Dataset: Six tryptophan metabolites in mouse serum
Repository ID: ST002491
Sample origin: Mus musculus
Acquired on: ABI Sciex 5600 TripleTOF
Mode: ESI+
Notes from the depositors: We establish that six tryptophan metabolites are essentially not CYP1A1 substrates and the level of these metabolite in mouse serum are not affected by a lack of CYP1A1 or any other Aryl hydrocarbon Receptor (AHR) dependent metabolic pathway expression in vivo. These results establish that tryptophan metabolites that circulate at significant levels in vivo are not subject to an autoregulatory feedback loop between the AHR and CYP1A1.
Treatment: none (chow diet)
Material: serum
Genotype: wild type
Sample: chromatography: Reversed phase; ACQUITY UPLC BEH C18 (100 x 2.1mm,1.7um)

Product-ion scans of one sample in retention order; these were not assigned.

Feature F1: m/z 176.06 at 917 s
top [>60%]	93.8992 133.9285 134.9291 160.1099
high [25-60%]	130.0662
mid [5-25%]	58.9333 92.9122

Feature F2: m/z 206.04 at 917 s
top [>60%]	150.0262

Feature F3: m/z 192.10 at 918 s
top [>60%]	143.9682

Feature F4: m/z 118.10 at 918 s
top [>60%]	58.0643
high [25-60%]	59.9290
mid [5-25%]	57.9337 59.0730 61.9283 72.9382 76.9320
low [<5%]	56.0459

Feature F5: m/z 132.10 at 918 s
top [>60%]	62.9283 90.9032
high [25-60%]	103.9571
mid [5-25%]	55.9327 57.9314 61.9285 72.9388 86.0961
low [<5%]	90.9343

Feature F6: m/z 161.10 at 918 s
top [>60%]	161.1040
high [25-60%]	116.0695 133.0610 145.0727
mid [5-25%]	74.9359 77.0406 91.0548 105.0671 115.0522 146.0847
low [<5%]	57.9352

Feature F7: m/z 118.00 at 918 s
top [>60%]	58.0646
mid [5-25%]	59.0737 59.9285 61.9259 72.9332 76.9302
low [<5%]	55.9326 60.9297

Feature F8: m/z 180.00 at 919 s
top [>60%]	107.0879
high [25-60%]	55.0518

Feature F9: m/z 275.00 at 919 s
top [>60%]	215.8650
high [25-60%]	55.0533 144.0910 171.1008 257.1772
mid [5-25%]	57.9342 67.0513 125.0929 133.9250 146.9850 193.1165 233.8718 256.8860

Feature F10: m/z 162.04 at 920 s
top [>60%]	73.0274
high [25-60%]	116.0723 144.0578 146.0913
mid [5-25%]	57.9335 70.0627 72.0434
low [<5%]	117.0539 120.9449 130.0597 132.0789 146.0995

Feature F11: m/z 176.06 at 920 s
top [>60%]	92.8985 93.8992
high [25-60%]	144.0748
mid [5-25%]	134.9293 161.0766

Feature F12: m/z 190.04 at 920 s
top [>60%]	103.9559
